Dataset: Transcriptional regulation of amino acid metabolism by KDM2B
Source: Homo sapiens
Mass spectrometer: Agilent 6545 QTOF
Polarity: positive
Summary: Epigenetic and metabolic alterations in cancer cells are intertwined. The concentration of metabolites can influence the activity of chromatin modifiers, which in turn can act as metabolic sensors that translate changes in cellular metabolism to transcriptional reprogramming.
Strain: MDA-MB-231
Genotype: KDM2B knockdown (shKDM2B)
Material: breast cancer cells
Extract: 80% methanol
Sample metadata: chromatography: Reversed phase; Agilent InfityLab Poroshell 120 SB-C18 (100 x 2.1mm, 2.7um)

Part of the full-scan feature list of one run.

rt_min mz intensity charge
11.89 184.169 3.6e5 -
11.89 229.143 3.0e5 -
11.89 252.156 2.4e5 -
11.89 317.243 2.1e5 -
11.89 226.179 1.9e5 -
11.89 290.195 1.8e5 -
11.89 259.190 1.7e5 -
11.92 288.216 2.6e5 -
11.92 264.216 1.6e5 -
11.93 391.270 1.3e6 1
11.93 374.242 9.3e5 -
11.93 201.148 3.5e5 -
11.93 271.190 1.6e5 -
11.93 204.159 1.6e5 -
11.94 125.986 3.8e5 -
11.94 163.075 3.6e5 1
11.94 215.163 2.4e5 -
11.94 235.169 2.0e5 -
11.96 260.185 3.1e5 -
11.97 288.195 2.0e5 -
11.99 331.204 5.2e5 -
11.99 340.222 3.9e5 -
11.99 522.254 2.3e5 1
11.99 235.132 2.2e5 -
12.00 231.149 2.2e5 -
12.00 837.530 2.2e5 1
12.00 419.770 1.8e5 -
12.03 191.106 3.9e5 -
12.03 169.085 2.0e5 -
12.05 135.080 9.5e5 -
12.05 107.049 7.9e5 -
12.05 185.164 1.6e5 -
12.06 158.153 2.3e5 -
12.07 214.179 1.3e6 1
12.07 253.106 9.0e5 1
12.07 213.196 3.2e5 -
12.07 259.237 2.8e5 -
12.08 822.802 6.2e5 3
12.08 239.127 5.6e5 1
12.08 284.185 3.6e5 -
12.09 267.267 1.6e5 -
12.10 181.038 5.5e5 -
12.10 483.219 3.7e5 1
12.12 197.164 1.2e6 1
12.13 261.169 2.0e5 -
12.14 716.456 4.1e5 1
12.14 334.221 2.5e5 1
12.14 278.195 1.8e5 -
12.14 289.164 1.7e5 -
12.15 223.096 1.1e6 1
12.15 158.012 9.7e5 -
12.15 306.191 4.9e5 1
12.15 268.154 3.7e5 -
12.15 276.180 2.2e5 -
12.16 217.122 2.5e5 -
12.17 203.127 2.5e5 -
12.17 290.268 1.9e5 -
12.19 157.122 6.0e5 -
12.19 139.112 5.3e5 1
12.19 134.996 3.3e5 -
12.19 251.138 2.6e5 -
12.22 261.253 1.0e6 -
12.22 198.185 3.3e5 -
12.22 186.221 2.6e5 -
12.22 181.158 2.0e5 -
12.22 235.168 1.9e5 -
12.23 192.138 1.2e6 1
12.23 236.221 1.1e6 1
12.23 257.174 5.9e5 -
12.23 288.216 5.5e5 1
12.23 243.158 4.3e5 -
12.23 208.190 3.6e5 -
12.23 274.201 3.4e5 -
12.23 260.185 2.5e5 -
12.23 356.278 2.4e5 1
12.23 234.205 1.7e5 -
12.26 183.149 4.4e5 1
12.27 384.295 3.9e5 1
12.27 169.085 2.2e5 -
12.27 855.534 2.0e5 1
12.27 270.217 1.8e5 -
12.27 229.143 1.7e5 -
12.29 181.049 1.5e6 -
12.29 163.039 1.3e6 -
12.29 202.216 9.4e5 1
12.29 150.026 2.1e5 -
12.29 266.138 1.6e5 -
12.30 271.237 1.8e5 -
12.32 233.116 3.7e5 -
12.32 296.184 2.9e5 -
12.32 304.211 1.9e5 -
12.33 213.196 1.1e6 -
12.33 203.106 1.8e5 -
12.33 131.010 1.7e5 -
12.34 234.170 1.1e6 -
12.34 245.174 9.6e5 -
12.34 217.143 5.1e5 -
12.34 231.158 4.2e5 -
12.34 318.226 1.6e5 -
12.35 326.159 3.7e5 1
12.35 354.190 1.8e5 -
12.36 290.195 2.5e5 -
12.36 275.232 1.7e5 -
12.37 169.122 5.3e5 -
12.37 262.237 5.1e5 1
12.40 420.128 3.8e5 1
12.40 151.111 1.9e5 -
12.42 257.222 4.4e5 -
12.42 318.300 1.8e5 -
12.42 252.130 1.7e5 -
12.43 533.325 3.6e5 1
12.46 475.207 1.2e6 1
12.46 197.164 1.2e6 1
12.46 718.903 6.6e5 2
12.46 492.233 6.5e5 1
12.46 520.265 4.4e5 1
12.46 107.049 1.7e5 -
12.47 260.221 3.8e5 1
12.47 249.148 3.6e5 1
12.47 151.148 3.0e5 -
12.48 229.179 3.8e5 -
12.48 215.164 2.7e5 -
12.52 277.248 5.2e5 -
12.52 184.169 2.0e5 -
12.53 324.191 6.5e5 -
12.53 307.164 3.5e5 -
12.53 352.222 3.1e5 1
12.53 264.159 1.8e5 -
12.54 228.195 3.6e5 -
12.54 384.247 1.6e5 2
12.55 332.224 4.9e5 2
12.56 298.200 3.4e5 -
12.56 252.159 1.6e5 -
12.58 195.101 7.2e5 1
12.58 183.137 5.9e5 -
12.59 436.254 2.5e5 1
12.59 151.111 1.7e5 -
12.60 211.169 1.9e5 -
12.61 323.159 4.6e5 -
12.61 398.877 3.5e5 -
12.61 340.186 2.2e5 -
12.61 255.206 2.0e5 -
12.61 368.216 1.7e5 -
12.62 399.129 3.9e5 -
12.62 163.132 2.0e5 -
12.63 153.127 2.5e5 -
12.63 466.199 1.7e5 1
12.63 316.211 1.6e5 -
12.66 253.106 3.2e5 1
12.67 283.153 1.8e5 -
12.68 265.103 4.5e5 1
12.68 249.148 2.7e5 -
12.70 185.153 2.7e5 -
12.70 793.506 2.2e5 1
12.72 381.242 1.2e6 2
12.72 430.260 4.5e5 2
12.72 441.797 4.1e5 2
12.72 573.373 1.6e5 1
12.73 197.164 1.5e6 1
12.73 225.148 2.9e5 -
12.73 195.138 1.8e5 -
12.75 255.158 1.5e6 1
12.75 300.216 1.1e6 1
12.75 270.206 1.9e5 -
12.80 315.300 6.7e5 -
12.80 182.985 3.8e5 -
12.80 508.192 3.1e5 1
12.80 201.196 2.3e5 -
12.80 290.195 1.7e5 -
12.80 283.263 1.6e5 -
12.82 94.065 2.0e5 -
12.83 288.195 2.1e5 -
12.83 217.143 2.0e5 -
12.83 231.158 1.9e5 -
12.84 211.180 1.0e6 1
12.84 479.358 2.3e5 1
12.84 500.183 1.7e5 -
12.86 414.212 2.0e5 -
12.87 200.164 4.5e5 -
12.87 114.091 3.1e5 -
12.87 121.101 2.0e5 -
12.87 330.262 2.0e5 -
12.87 372.236 1.7e5 -
12.87 298.108 1.6e5 -
12.88 331.258 1.5e6 1
12.88 287.232 1.5e6 -
12.88 317.279 1.1e6 1
12.88 163.148 7.2e5 1
12.88 209.153 4.2e5 -
12.88 330.135 3.9e5 -
12.88 95.086 3.7e5 -
12.88 275.232 3.5e5 -
12.88 124.112 2.7e5 -
12.88 314.163 2.3e5 -
12.88 173.132 2.0e5 -
12.88 107.086 1.9e5 -
12.88 282.146 1.8e5 -
12.88 509.355 1.6e5 -
12.88 328.142 1.6e5 -
12.89 105.072 6.9e5 -
12.89 181.158 5.6e5 1
12.89 420.318 3.6e5 -
12.89 303.263 2.4e5 -
12.89 208.169 2.2e5 -
12.89 138.127 2.1e5 -
12.89 111.080 2.1e5 -
12.89 343.295 1.8e5 -
12.89 361.153 1.6e5 -
12.90 232.190 3.4e5 -
12.90 205.122 1.7e5 -
12.90 201.148 1.6e5 -
12.92 349.211 1.1e6 1
12.92 103.131 6.6e5 -
12.92 113.096 2.7e5 -
12.94 399.379 2.1e5 -
12.95 223.132 3.5e5 -
12.95 191.106 2.2e5 -
12.96 823.514 7.7e5 1
12.96 195.114 4.4e5 -
12.96 89.116 2.1e5 -
12.96 94.065 2.0e5 -
12.96 163.132 1.7e5 -
12.97 225.184 2.2e5 -
12.97 706.440 1.6e5 2
12.98 859.512 2.7e5 1
12.98 328.210 2.1e5 -
12.98 441.271 1.8e5 -
12.98 438.246 1.7e5 2
12.99 229.179 5.7e5 -
12.99 366.236 3.0e5 2
12.99 679.436 2.9e5 1
13.01 867.538 1.6e5 -
13.02 215.163 4.4e5 -
13.02 434.274 3.2e5 2
13.02 190.038 1.6e5 -
13.03 197.164 9.1e5 -
13.03 181.038 6.8e5 -
13.03 320.206 2.8e5 -
13.03 260.221 1.8e5 -
13.03 303.179 1.6e5 -
13.04 163.111 3.0e5 -
13.04 89.079 1.9e5 -
13.05 305.279 6.2e5 1
13.06 273.253 1.5e6 1
13.06 243.194 5.0e5 -
13.06 283.200 3.2e5 -
13.06 193.158 2.1e5 -
13.06 318.226 1.7e5 -
13.07 219.174 5.2e5 -
13.07 257.222 4.6e5 -
13.07 203.106 3.1e5 -
13.07 236.200 2.9e5 -
13.07 265.142 2.3e5 -
13.07 251.733 2.1e5 2
13.07 89.116 2.1e5 -
13.09 270.205 4.3e5 -
13.10 114.091 2.5e5 -
13.10 163.132 1.9e5 -
13.11 450.270 5.5e5 -
13.11 526.256 1.8e5 -
13.13 713.450 4.4e5 2
13.13 114.055 2.6e5 -
13.13 475.968 2.5e5 -
13.15 298.310 1.6e5 -
13.16 477.378 1.5e6 1
13.16 435.331 7.6e5 -
13.16 475.364 5.7e5 1
13.16 310.164 3.4e5 -
13.16 223.619 3.2e5 -
13.16 447.333 1.7e5 -
13.17 407.301 1.3e6 -
13.17 1143.791 1.2e6 1
13.17 826.576 9.6e5 1
13.17 773.493 5.0e5 1
13.17 1171.820 2.4e5 -
13.17 476.183 2.3e5 -
13.17 460.212 2.0e5 -
13.17 503.201 2.0e5 -
13.17 338.196 1.6e5 -
13.18 437.310 7.6e5 1
13.18 291.192 4.5e5 -
13.18 361.232 2.6e5 -
13.18 414.214 2.2e5 -
13.19 145.049 1.6e5 -
13.20 706.440 5.1e5 2
13.20 315.263 4.5e5 -
13.20 271.190 4.0e5 -
13.20 257.174 2.9e5 -
13.20 230.211 2.7e5 -
13.20 274.200 2.0e5 -
13.21 213.184 1.7e5 -
13.23 253.179 1.6e5 -
13.24 302.231 4.3e5 1
13.24 442.336 2.5e5 1
13.25 177.127 4.0e5 -
13.25 167.022 2.7e5 -
13.25 304.211 2.3e5 -
13.25 239.163 1.6e5 -
13.27 219.159 9.5e5 1
13.27 236.185 6.2e5 -
13.27 264.216 2.5e5 -
13.27 212.183 2.3e5 -
13.28 335.090 9.0e5 1
13.28 195.137 4.3e5 -
13.28 213.148 2.8e5 -
13.28 230.174 2.5e5 -
13.28 227.164 2.0e5 -
13.28 89.116 1.8e5 -
13.30 217.143 3.2e5 -
13.30 309.180 2.7e5 -
13.30 167.143 2.2e5 -
13.30 276.216 1.9e5 -
13.30 338.195 1.7e5 -
13.30 318.190 1.7e5 -
13.31 248.185 1.5e6 1
13.31 259.189 1.4e6 1
13.31 231.159 7.2e5 -
13.31 245.174 6.5e5 -
13.31 234.169 1.8e5 -
13.32 163.132 1.9e5 -
13.33 228.195 9.0e5 -
13.33 343.187 4.1e5 -
13.33 242.211 3.2e5 -
13.33 321.273 1.9e5 -
13.34 133.079 1.4e6 -
13.34 350.101 1.2e6 1
13.34 289.247 7.6e5 1
13.34 331.002 3.7e5 -
13.34 464.372 3.2e5 -
13.34 320.206 2.8e5 -
13.34 372.065 2.7e5 -
13.34 269.210 2.2e5 -
13.34 287.220 2.1e5 -
13.34 325.200 1.7e5 -
13.36 327.007 1.2e6 1
13.36 427.267 9.1e5 2
13.36 165.127 5.1e5 -
13.36 245.193 4.9e5 -
13.36 853.525 4.9e5 1
13.36 114.091 2.8e5 -
13.36 212.164 2.7e5 -
13.36 374.061 2.6e5 1
13.36 303.179 1.7e5 -
13.36 442.206 1.7e5 -
13.36 266.138 1.6e5 -
13.37 841.480 6.6e5 1
13.38 314.305 4.7e5 1
13.38 262.200 2.6e5 -
13.38 331.189 2.5e5 -
13.38 288.195 2.4e5 -
13.39 313.179 3.4e5 1
13.40 89.079 2.2e5 -
13.40 166.086 1.9e5 -
13.40 256.190 1.8e5 -
13.40 355.174 1.7e5 -
13.41 223.063 9.8e5 -
13.41 246.169 3.0e5 -
13.41 229.143 2.8e5 -
13.41 267.195 1.8e5 -
13.41 785.490 1.7e5 2
13.43 134.996 3.4e5 -
13.43 163.111 2.9e5 -
13.43 166.984 2.5e5 -
13.43 233.174 1.7e5 -
13.45 206.190 2.3e5 -
13.46 153.127 6.9e5 1
13.46 188.164 3.3e5 -
13.47 97.065 2.6e5 -
13.49 167.143 1.8e5 -
13.49 378.211 1.6e5 1
13.50 242.211 5.9e5 -
13.50 240.195 3.8e5 -
13.51 463.294 4.6e5 2
13.51 258.169 4.4e5 -
13.51 277.179 2.8e5 -
13.51 213.159 1.7e5 -
13.52 235.132 3.3e5 -
13.52 283.263 1.9e5 -
13.52 286.201 1.7e5 -
13.53 232.190 2.5e5 -
13.54 310.200 2.9e5 -
13.54 151.148 1.7e5 -
13.56 236.164 6.3e5 -
13.56 268.153 2.0e5 -
13.56 264.195 1.8e5 -
13.57 217.122 1.3e6 1
13.57 219.137 8.5e5 1
13.57 426.276 5.8e5 2
13.58 251.127 7.0e5 1
13.58 851.546 1.8e5 1
13.58 166.086 1.7e5 -
13.59 255.242 1.5e6 1
13.59 183.137 1.1e6 1
13.59 487.207 6.3e5 1
13.59 504.233 5.7e5 1
13.59 137.132 2.9e5 -
13.59 532.264 2.5e5 1
13.59 235.169 2.3e5 -
13.61 300.326 8.2e5 1
13.61 242.230 1.6e5 -
